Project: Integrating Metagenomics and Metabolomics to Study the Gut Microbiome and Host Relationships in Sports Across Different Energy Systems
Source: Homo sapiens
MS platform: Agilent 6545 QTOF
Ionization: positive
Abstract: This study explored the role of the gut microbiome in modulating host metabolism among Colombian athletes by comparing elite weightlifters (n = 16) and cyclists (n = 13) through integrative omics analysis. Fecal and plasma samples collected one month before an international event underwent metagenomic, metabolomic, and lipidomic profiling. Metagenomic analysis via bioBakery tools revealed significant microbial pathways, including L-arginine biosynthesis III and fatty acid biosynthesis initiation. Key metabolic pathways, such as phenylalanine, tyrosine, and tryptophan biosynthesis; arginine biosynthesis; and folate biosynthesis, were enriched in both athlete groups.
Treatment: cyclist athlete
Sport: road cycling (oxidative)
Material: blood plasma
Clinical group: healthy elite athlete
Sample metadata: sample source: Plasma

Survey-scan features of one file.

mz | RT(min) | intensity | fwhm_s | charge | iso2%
748.533 | 17.69 | 2.4e3 | 20 | - | -
627.536 | 17.69 | 1.6e3 | 10 | - | -
825.616 | 17.69 | 1.6e3 | 18 | - | -
631.483 | 17.69 | 1.5e3 | 7 | - | -
920.456 | 17.70 | 4.0e3 | 51 | - | -
333.335 | 17.70 | 3.8e3 | 146 | - | -
755.542 | 17.70 | 2.6e3 | 40 | - | -
706.584 | 17.70 | 2.3e3 | 14 | - | -
703.509 | 17.70 | 2.3e3 | 4 | - | -
840.588 | 17.70 | 2.2e3 | 34 | - | -
876.569 | 17.70 | 2.0e3 | 12 | - | -
223.064 | 17.72 | 4.8e3 | 16 | - | -
221.084 | 17.72 | 4.3e3 | 12 | - | -
371.102 | 17.72 | 3.8e3 | 6 | - | -
874.553 | 17.72 | 3.0e3 | 18 | - | -
793.054 | 17.72 | 2.6e3 | 27 | - | -
850.667 | 17.72 | 2.0e3 | 25 | - | -
796.740 | 17.72 | 1.9e3 | 9 | - | -
924.481 | 17.72 | 1.8e3 | 15 | - | -
802.586 | 17.72 | 1.8e3 | 9 | - | -
723.541 | 17.72 | 1.7e3 | 9 | - | -
772.712 | 17.72 | 1.7e3 | 7 | - | -
194.118 | 17.72 | 1.4e3 | 7 | - | -
885.667 | 17.72 | 1.3e3 | 7 | - | -
341.018 | 17.74 | 5.8e3 | 16 | - | -
147.066 | 17.74 | 5.6e3 | 11 | - | -
872.542 | 17.74 | 4.9e3 | 20 | - | -
850.559 | 17.74 | 2.4e3 | 38 | - | -
817.638 | 17.74 | 2.3e3 | 12 | - | -
557.095 | 17.74 | 1.9e3 | 9 | - | -
618.479 | 17.74 | 1.8e3 | 11 | - | -
707.543 | 17.75 | 3.5e3 | 37 | - | -
681.493 | 17.75 | 3.3e3 | 8 | - | -
728.562 | 17.75 | 2.6e3 | 16 | - | -
857.586 | 17.75 | 2.3e3 | 26 | - | -
864.517 | 17.75 | 2.2e3 | 8 | - | -
596.500 | 17.75 | 2.0e3 | 7 | - | -
728.519 | 17.75 | 2.0e3 | 23 | - | -
890.528 | 17.75 | 1.9e3 | 19 | - | -
828.610 | 17.75 | 1.8e3 | 15 | - | -
391.286 | 17.77 | 4.6e3 | 8 | - | -
839.635 | 17.77 | 3.7e3 | 148 | - | -
821.584 | 17.77 | 3.1e3 | 30 | - | -
342.019 | 17.77 | 2.6e3 | 11 | - | -
846.540 | 17.77 | 2.4e3 | 29 | - | -
849.549 | 17.77 | 2.1e3 | 27 | - | -
149.069 | 17.77 | 1.9e3 | 5 | - | -
779.596 | 17.77 | 1.6e3 | 10 | - | -
719.538 | 17.77 | 1.5e3 | 15 | - | -
798.630 | 17.78 | 6.1e3 | 36 | 1 | -
836.666 | 17.78 | 3.1e3 | 17 | - | -
297.083 | 17.78 | 2.7e3 | 8 | - | -
770.716 | 17.78 | 2.5e3 | 15 | - | -
326.967 | 17.78 | 2.4e3 | 9 | - | -
720.588 | 17.78 | 2.4e3 | 36 | - | -
299.062 | 17.78 | 2.2e3 | 8 | - | -
731.656 | 17.78 | 2.2e3 | 11 | - | -
578.487 | 17.78 | 2.1e3 | 14 | - | -
776.590 | 17.78 | 1.8e3 | 11 | - | -
774.540 | 17.78 | 1.6e3 | 9 | - | -
802.685 | 17.78 | 1.5e3 | 10 | - | -
133.086 | 17.80 | 3.8e3 | 82 | - | -
343.017 | 17.80 | 1.7e3 | 7 | - | -
878.473 | 17.80 | 1.6e3 | 7 | - | -
846.638 | 17.80 | 1.6e3 | 21 | - | -
823.541 | 17.82 | 5.7e3 | 25 | - | -
312.327 | 17.82 | 5.6e3 | 8 | - | -
659.483 | 17.82 | 4.9e3 | 7 | 2 | -
754.538 | 17.82 | 3.6e3 | 23 | - | -
253.253 | 17.82 | 2.8e3 | 8 | - | -
824.612 | 17.82 | 2.4e3 | 24 | - | -
865.527 | 17.82 | 2.1e3 | 39 | - | -
728.579 | 17.82 | 1.9e3 | 6 | - | -
801.616 | 17.82 | 1.9e3 | 18 | - | -
706.540 | 17.83 | 6.3e3 | 37 | - | -
753.591 | 17.83 | 2.1e3 | 8 | - | -
777.574 | 17.83 | 2.0e3 | 7 | - | -
847.544 | 17.83 | 1.8e3 | 9 | - | -
848.655 | 17.83 | 1.7e3 | 16 | - | -
763.629 | 17.85 | 2.9e3 | 8 | 1 | -
791.630 | 17.85 | 2.8e3 | 19 | - | -
757.674 | 17.85 | 2.3e3 | 16 | - | -
812.729 | 17.85 | 2.3e3 | 5 | - | -
720.552 | 17.85 | 1.9e3 | 12 | - | -
445.120 | 17.87 | 6.9e3 | 8 | - | -
773.620 | 17.87 | 5.2e3 | 18 | - | -
799.567 | 17.87 | 4.4e3 | 13 | 1 | -
446.120 | 17.87 | 3.9e3 | 7 | - | -
429.089 | 17.87 | 3.7e3 | 8 | - | -
835.663 | 17.87 | 3.4e3 | 11 | - | -
764.523 | 17.87 | 3.0e3 | 4 | 1 | -
263.237 | 17.87 | 2.8e3 | 13 | - | -
719.579 | 17.87 | 2.4e3 | 32 | - | -
734.604 | 17.87 | 2.2e3 | 11 | - | -
447.119 | 17.87 | 2.0e3 | 5 | - | -
844.511 | 17.87 | 1.7e3 | 7 | - | -
845.527 | 17.87 | 1.6e3 | 6 | - | -
812.540 | 17.88 | 4.6e3 | 13 | 2 | -
59.049 | 17.88 | 4.2e3 | 25 | - | -
840.631 | 17.88 | 2.6e3 | 25 | - | -
